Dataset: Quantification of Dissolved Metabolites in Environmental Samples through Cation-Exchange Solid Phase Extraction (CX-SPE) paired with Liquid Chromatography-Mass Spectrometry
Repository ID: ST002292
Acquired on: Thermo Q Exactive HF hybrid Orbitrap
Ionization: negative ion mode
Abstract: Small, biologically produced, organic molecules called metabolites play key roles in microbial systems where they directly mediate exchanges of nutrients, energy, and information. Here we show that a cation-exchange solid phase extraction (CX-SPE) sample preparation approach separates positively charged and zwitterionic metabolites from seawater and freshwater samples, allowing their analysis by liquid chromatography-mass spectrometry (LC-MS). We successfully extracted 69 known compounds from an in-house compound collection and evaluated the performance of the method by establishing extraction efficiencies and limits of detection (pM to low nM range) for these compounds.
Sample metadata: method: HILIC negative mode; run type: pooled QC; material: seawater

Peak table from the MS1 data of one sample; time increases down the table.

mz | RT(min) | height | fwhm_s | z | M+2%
178.062 | 2.60 | 3.6e4 | 13 | - | -
186.078 | 2.62 | 3.1e5 | 5 | - | -
65.997 | 2.62 | 2.3e5 | 6 | - | -
175.062 | 2.62 | 2.1e5 | 8 | - | -
146.072 | 2.62 | 2.0e5 | 5 | - | -
172.062 | 2.62 | 2.0e5 | 5 | - | -
162.078 | 2.62 | 1.6e5 | 5 | - | -
135.067 | 2.62 | 1.6e5 | 5 | - | -
161.083 | 2.62 | 1.5e5 | 5 | - | -
174.078 | 2.62 | 1.3e5 | 5 | - | -
210.079 | 2.62 | 1.2e5 | 5 | - | -
161.046 | 2.62 | 1.1e5 | 5 | - | -
135.056 | 2.62 | 1.1e5 | 8 | - | -
183.067 | 2.62 | 9.9e4 | 6 | - | -
109.051 | 2.62 | 8.8e4 | 8 | - | -
115.029 | 2.62 | 8.2e4 | 4 | - | -
158.047 | 2.62 | 7.8e4 | 12 | - | -
156.056 | 2.62 | 7.8e4 | 5 | - | -
188.057 | 2.62 | 7.4e4 | 6 | - | -
94.040 | 2.62 | 7.4e4 | 5 | - | -
142.040 | 2.62 | 6.5e4 | 5 | - | -
211.074 | 2.62 | 5.9e4 | 10 | - | -
99.055 | 2.62 | 5.9e4 | 34 | - | -
147.031 | 2.62 | 5.1e4 | 8 | - | -
141.066 | 2.62 | 4.7e4 | 9 | - | -
182.046 | 2.62 | 4.7e4 | 14 | - | -
227.105 | 2.62 | 4.6e4 | 15 | - | -
176.057 | 2.62 | 4.2e4 | 19 | - | -
147.056 | 2.62 | 4.0e4 | 11 | - | -
178.073 | 2.62 | 3.8e4 | 17 | - | -
214.110 | 2.62 | 3.6e4 | 10 | - | -
136.942 | 2.64 | 4.0e4 | 37 | - | -
185.986 | 2.65 | 6.5e4 | 30 | - | -
61.010 | 2.67 | 5.5e4 | 36 | - | -
122.035 | 2.68 | 2.1e5 | 8 | - | -
134.046 | 2.68 | 1.2e5 | 17 | - | -
212.016 | 2.68 | 4.3e4 | 5 | - | -
169.014 | 2.68 | 4.1e4 | 9 | - | -
218.105 | 2.68 | 3.6e4 | 19 | - | -
123.011 | 2.71 | 2.2e5 | 7 | - | -
286.913 | 2.71 | 5.6e4 | 22 | - | -
94.997 | 2.73 | 4.1e4 | 25 | - | -
116.959 | 2.73 | 3.5e4 | 48 | - | -
131.071 | 2.75 | 1.5e5 | 28 | - | -
61.017 | 2.75 | 1.4e5 | 6 | - | -
277.060 | 2.75 | 4.2e4 | 16 | - | -
232.925 | 2.76 | 1.1e5 | 33 | - | -
235.954 | 2.76 | 8.0e4 | 15 | - | -
219.874 | 2.78 | 4.0e4 | 5 | - | -
328.156 | 2.78 | 4.0e4 | 17 | - | -
260.130 | 2.78 | 3.8e4 | 23 | - | -
124.991 | 2.79 | 4.9e4 | 8 | - | -
123.011 | 2.81 | 2.8e5 | 15 | - | -
93.008 | 2.84 | 2.0e5 | 11 | - | -
125.899 | 2.86 | 1.8e5 | 10 | - | -
136.862 | 2.86 | 8.8e4 | 14 | - | -
348.871 | 2.86 | 8.1e4 | 8 | - | -
90.009 | 2.87 | 2.1e5 | 8 | - | -
173.083 | 2.87 | 1.5e5 | 8 | - | -
123.067 | 2.87 | 1.3e5 | 6 | - | -
346.873 | 2.87 | 1.1e5 | 8 | - | -
167.053 | 2.87 | 1.1e5 | 10 | - | -
161.083 | 2.87 | 1.1e5 | 12 | - | -
174.078 | 2.87 | 1.0e5 | 13 | - | -
224.944 | 2.87 | 7.0e4 | 10 | - | -
223.798 | 2.87 | 6.9e4 | 6 | - | -
158.072 | 2.87 | 6.4e4 | 8 | - | -
130.930 | 2.87 | 6.3e4 | 8 | - | -
221.801 | 2.87 | 5.8e4 | 5 | - | -
227.534 | 2.87 | 5.3e4 | 19 | - | -
147.031 | 2.87 | 5.1e4 | 13 | - | -
176.083 | 2.87 | 4.5e4 | 12 | - | -
233.155 | 2.87 | 4.4e4 | 19 | - | -
237.090 | 2.87 | 3.9e4 | 9 | - | -
173.927 | 2.87 | 3.9e4 | 9 | - | -
158.035 | 2.87 | 3.7e4 | 8 | - | -
179.057 | 2.87 | 3.7e4 | 8 | - | -
169.834 | 2.89 | 3.0e5 | 8 | - | -
167.836 | 2.89 | 2.5e5 | 8 | - | -
96.959 | 2.89 | 1.9e5 | 48 | - | -
171.831 | 2.89 | 1.8e5 | 6 | - | -
140.962 | 2.89 | 1.0e5 | 8 | - | -
203.869 | 2.89 | 8.8e4 | 8 | - | -
205.867 | 2.89 | 8.4e4 | 8 | - | -
214.833 | 2.89 | 8.1e4 | 7 | - | -
212.835 | 2.89 | 7.8e4 | 7 | - | -
105.935 | 2.89 | 5.2e4 | 12 | - | -
122.962 | 2.89 | 4.9e4 | 10 | - | -
527.982 | 2.89 | 4.4e4 | 10 | - | -
94.963 | 2.89 | 3.9e4 | 22 | - | -
228.205 | 2.89 | 3.7e4 | 38 | - | -
61.115 | 2.90 | 2.2e5 | 11 | - | -
144.056 | 2.90 | 2.0e5 | 11 | - | -
134.864 | 2.90 | 1.9e5 | 15 | - | -
302.922 | 2.90 | 1.5e5 | 7 | - | -
210.079 | 2.90 | 1.1e5 | 6 | - | -
81.952 | 2.90 | 1.1e5 | 9 | - | -
338.993 | 2.90 | 1.1e5 | 7 | - | -
183.067 | 2.90 | 1.0e5 | 5 | - | -
190.073 | 2.90 | 9.4e4 | 13 | - | -
